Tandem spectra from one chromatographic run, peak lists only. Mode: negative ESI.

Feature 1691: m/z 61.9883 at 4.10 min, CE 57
  61.988,100

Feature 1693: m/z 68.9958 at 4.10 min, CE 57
  68.996,100
  53.089,2
  60.960,2
  55.484,2

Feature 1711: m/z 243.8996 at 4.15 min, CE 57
  61.988,100
  243.900,37
  197.906,19
  162.839,4
  151.914,3
  89.926,3
  99.926,2
  103.921,2
  80.917,2
  220.920,1
  83.032,1

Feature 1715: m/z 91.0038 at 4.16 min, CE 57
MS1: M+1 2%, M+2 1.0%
  61.043,100
  79.617,79

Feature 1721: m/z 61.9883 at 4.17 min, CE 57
  61.988,100

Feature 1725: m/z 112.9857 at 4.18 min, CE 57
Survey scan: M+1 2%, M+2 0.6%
  68.996,100
  112.986,5

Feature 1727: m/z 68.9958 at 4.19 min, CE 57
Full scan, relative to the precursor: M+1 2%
  68.996,100
  51.959,2

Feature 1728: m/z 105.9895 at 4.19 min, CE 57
  59.996,100
  105.990,11
  70.033,4

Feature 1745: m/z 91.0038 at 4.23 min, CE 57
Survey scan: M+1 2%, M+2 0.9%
  76.547,100

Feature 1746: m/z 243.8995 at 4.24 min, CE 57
  61.988,100
  243.900,30
  197.907,15
  162.839,4
  89.926,3
  80.917,2
  103.920,2
  231.786,1
  169.949,1
  151.914,1

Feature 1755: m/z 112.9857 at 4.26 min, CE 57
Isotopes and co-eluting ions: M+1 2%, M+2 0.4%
  68.996,100
  112.985,4

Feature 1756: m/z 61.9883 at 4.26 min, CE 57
  61.988,100

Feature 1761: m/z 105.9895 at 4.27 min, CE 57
  59.996,100
  105.989,12
  93.569,5
  88.967,5
  57.308,5
  71.378,4
  58.586,4

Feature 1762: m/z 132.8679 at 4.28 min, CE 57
  132.868,100
  96.875,3
  120.910,2
  104.900,2

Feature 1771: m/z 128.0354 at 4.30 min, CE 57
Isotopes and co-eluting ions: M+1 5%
  128.035,100
  54.625,4

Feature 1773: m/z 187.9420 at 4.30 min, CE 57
  159.879,100
  141.868,56
  61.988,35
  99.926,10
  115.921,5
  116.929,3
  159.911,2
  100.954,1
  144.924,1
  159.838,1
  144.960,1

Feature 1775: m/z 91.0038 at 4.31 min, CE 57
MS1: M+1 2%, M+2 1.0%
  88.448,100
  70.500,87

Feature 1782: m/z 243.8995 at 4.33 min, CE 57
  61.988,100
  243.900,38
  197.907,16
  89.925,2
  103.920,2
  151.914,2
  119.923,2
  215.920,1

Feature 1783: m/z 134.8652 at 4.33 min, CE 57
  134.865,100
  94.635,1
  86.800,1

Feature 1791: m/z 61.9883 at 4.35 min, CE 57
  61.988,100

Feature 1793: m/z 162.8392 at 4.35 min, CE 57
  162.839,100
  61.988,15
  66.009,3

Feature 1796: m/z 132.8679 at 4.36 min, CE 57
  132.868,100
  132.898,2
  132.844,2
  133.066,1

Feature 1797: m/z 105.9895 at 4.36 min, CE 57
  59.996,100
  105.990,14
  101.127,5

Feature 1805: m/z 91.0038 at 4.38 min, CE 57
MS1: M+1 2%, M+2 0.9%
  51.728,100
  84.572,100
  57.944,90

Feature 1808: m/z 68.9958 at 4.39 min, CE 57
  68.996,100
  65.448,3

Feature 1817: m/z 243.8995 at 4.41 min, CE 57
  61.988,100
  243.900,42
  197.907,18
  103.920,3
  151.914,3
  89.926,2
  215.921,1

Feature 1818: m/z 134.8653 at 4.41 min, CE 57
  134.866,100
  89.060,1
  75.967,1

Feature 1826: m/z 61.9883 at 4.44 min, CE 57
  61.988,100

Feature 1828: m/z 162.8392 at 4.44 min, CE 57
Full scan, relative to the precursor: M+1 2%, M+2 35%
  162.839,100
  61.988,14
  89.926,3
  118.993,2

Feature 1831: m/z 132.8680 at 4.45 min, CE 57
  132.868,100
  61.913,1
  51.001,1
  104.908,1
  94.930,1

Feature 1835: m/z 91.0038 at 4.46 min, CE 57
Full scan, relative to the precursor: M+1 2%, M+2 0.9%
  74.840,100
  55.648,94

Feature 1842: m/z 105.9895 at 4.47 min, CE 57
  59.996,100
  105.989,17
  70.951,5
  98.450,4
  64.814,4
  90.292,4
  55.824,3

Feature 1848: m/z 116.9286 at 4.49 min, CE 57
  116.929,100
  99.926,75
  73.030,56
  99.009,5
  100.926,3

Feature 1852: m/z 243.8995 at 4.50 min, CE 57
  61.988,100
  243.900,39
  197.907,17
  151.914,3
  103.920,2
  89.926,2
  215.920,2
  119.924,1

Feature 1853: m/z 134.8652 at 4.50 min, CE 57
  134.865,100
  123.760,1
  55.574,1

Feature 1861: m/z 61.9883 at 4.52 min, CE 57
  61.988,100

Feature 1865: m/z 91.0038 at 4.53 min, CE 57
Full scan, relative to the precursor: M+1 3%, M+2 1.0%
  80.258,100
  79.285,94

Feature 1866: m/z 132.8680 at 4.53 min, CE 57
  132.868,100
  52.001,1

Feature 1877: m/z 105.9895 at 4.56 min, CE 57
  59.996,100
  105.990,15
  100.375,5
  51.616,4

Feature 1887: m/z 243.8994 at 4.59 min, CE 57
  61.988,100
  243.900,38
  197.907,16
  103.920,3
  215.920,2
  151.914,2
  89.926,2
  105.925,1

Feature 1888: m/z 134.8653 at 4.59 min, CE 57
  134.866,100
  64.918,1
  92.025,1

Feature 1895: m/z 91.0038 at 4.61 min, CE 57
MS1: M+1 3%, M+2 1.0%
  84.402,100
  81.024,97

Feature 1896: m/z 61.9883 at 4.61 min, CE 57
  61.988,100

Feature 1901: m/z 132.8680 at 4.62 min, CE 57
  132.868,100
  58.058,1
  65.061,1

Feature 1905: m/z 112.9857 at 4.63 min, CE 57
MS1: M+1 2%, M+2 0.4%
  68.996,100
  112.986,4

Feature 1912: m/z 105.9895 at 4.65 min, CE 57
  59.996,100
  105.989,11
  58.342,3
  83.002,3
  71.450,3
  56.380,3

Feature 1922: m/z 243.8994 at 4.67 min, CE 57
  61.988,100
  243.900,43
  197.906,18
  103.920,4
  215.920,3
  151.913,2
  89.926,2
  119.924,1

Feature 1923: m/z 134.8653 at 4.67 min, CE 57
  134.865,100
  107.036,1
  104.909,1
  105.129,1
  82.090,1
  99.978,1

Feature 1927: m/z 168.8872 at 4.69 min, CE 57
  122.894,100
  61.988,22
  122.916,2
  122.867,1

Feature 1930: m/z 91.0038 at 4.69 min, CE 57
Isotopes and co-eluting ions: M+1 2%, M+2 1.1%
  56.511,100
  86.031,99
  72.928,91

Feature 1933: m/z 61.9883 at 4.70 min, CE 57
  61.988,100

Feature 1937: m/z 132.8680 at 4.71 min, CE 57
  132.868,100
  111.335,1

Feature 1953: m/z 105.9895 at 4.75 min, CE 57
  59.996,100
  105.989,15
  93.577,5
  76.142,5
  55.364,5
  50.672,5
  53.417,4

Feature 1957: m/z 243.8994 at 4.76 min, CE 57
  61.988,100
  243.900,36
  197.907,14
  103.920,4
  89.926,2
  151.914,2
  119.923,2
  105.925,1
  215.920,1

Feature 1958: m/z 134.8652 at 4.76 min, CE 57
  134.865,100
  134.894,2
  134.833,1
  134.047,1

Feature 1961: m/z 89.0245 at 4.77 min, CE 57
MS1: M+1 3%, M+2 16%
  89.024,100

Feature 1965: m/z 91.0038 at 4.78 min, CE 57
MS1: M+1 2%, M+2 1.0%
  53.385,100
  89.044,93

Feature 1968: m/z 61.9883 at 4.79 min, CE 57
  61.988,100

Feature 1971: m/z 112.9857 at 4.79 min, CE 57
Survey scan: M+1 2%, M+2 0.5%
  68.996,100
  112.985,3

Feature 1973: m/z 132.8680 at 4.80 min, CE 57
  132.868,100
  132.844,2
  132.900,1
  133.040,1

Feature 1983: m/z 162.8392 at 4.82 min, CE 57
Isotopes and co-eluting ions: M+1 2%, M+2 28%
  162.839,100
  61.988,12
  66.010,3

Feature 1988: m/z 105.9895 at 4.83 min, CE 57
  59.996,100
  105.989,13
  94.380,5
  104.023,4
  52.849,4

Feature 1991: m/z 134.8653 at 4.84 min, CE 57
  134.865,100
  75.905,1
  92.026,1
  96.913,1

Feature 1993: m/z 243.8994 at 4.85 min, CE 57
  61.988,100
  243.900,49
  197.906,20
  103.920,3
  215.920,3
  151.914,3
  89.926,2
  180.915,1
  128.133,1
  51.947,1

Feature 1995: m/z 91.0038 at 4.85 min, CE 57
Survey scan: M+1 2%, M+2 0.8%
  71.060,100
  76.751,99
  52.692,99

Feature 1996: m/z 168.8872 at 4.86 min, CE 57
  122.894,100
  61.988,20
  122.872,2
  122.923,1

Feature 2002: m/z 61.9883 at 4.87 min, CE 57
  61.988,100

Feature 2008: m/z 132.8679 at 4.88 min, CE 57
  132.868,100
  132.839,2
  133.067,1
  132.892,1

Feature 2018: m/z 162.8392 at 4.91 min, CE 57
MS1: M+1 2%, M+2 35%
  162.839,100
  61.988,13
  89.926,3

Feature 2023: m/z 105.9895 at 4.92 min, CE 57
  59.996,100
  105.990,15
  82.650,4
  73.413,4
  81.427,4
  95.350,4

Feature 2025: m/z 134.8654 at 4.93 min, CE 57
  134.865,100
  107.036,1
  116.091,1
  109.952,1

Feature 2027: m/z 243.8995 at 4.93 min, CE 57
  61.988,100
  243.900,34
  197.907,16
  103.920,3
  151.914,3
  89.926,2
  215.923,1

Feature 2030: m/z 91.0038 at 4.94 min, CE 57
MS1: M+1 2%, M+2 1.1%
  82.123,100
  52.443,89
  80.467,86

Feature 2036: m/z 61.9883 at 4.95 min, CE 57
  61.988,100

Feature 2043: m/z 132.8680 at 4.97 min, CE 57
  132.868,100
  132.898,2
  132.843,1

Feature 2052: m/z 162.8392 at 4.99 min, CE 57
  162.839,100
  61.988,10
  66.010,2
  105.015,1
  102.070,1

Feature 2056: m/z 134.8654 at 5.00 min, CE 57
  134.866,100
  73.895,1

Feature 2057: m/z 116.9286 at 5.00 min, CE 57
  116.929,100
  99.926,86
  73.030,76
  99.009,10

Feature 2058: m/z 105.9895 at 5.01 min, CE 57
  59.996,100
  105.989,11
  86.361,4

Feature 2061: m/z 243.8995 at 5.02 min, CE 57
  61.988,100
  243.900,42
  197.906,17
  215.922,2
  103.920,2
  89.926,2
  151.913,1
  167.135,1

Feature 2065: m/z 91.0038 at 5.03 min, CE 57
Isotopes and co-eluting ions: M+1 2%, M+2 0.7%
  57.210,100

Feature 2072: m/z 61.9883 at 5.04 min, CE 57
  61.988,100

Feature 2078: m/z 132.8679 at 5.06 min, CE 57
  132.868,100
  86.956,1
  68.969,1

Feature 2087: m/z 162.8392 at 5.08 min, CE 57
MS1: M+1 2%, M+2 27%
  162.839,100
  61.988,6
  66.010,2
  89.926,1
  81.047,1
  116.147,1

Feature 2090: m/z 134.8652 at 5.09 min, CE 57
  134.865,100
  134.837,1
  134.047,1
  134.898,1

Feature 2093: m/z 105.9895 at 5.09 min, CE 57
  59.996,100
  105.989,12
  88.814,4

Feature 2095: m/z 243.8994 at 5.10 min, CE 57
  61.988,100
  243.900,37
  197.907,17
  151.914,4
  103.920,2
  119.924,2
  187.869,2
  179.117,2
  110.049,2
  61.909,2

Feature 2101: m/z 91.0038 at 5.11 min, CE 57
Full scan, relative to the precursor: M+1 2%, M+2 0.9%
  74.613,100

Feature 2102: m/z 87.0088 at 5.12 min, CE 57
  65.997,100

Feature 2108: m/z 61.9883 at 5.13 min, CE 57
  61.988,100

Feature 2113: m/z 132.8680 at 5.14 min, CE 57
  132.868,100
  55.986,1

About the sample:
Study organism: Eggerthella lenta
Acquired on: Thermo Q Exactive HF hybrid Orbitrap
Run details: material: Bacterial culture supernatant; arg group: R; sample: R_c_TP4i_2; time point: TP4; strain: c
Study: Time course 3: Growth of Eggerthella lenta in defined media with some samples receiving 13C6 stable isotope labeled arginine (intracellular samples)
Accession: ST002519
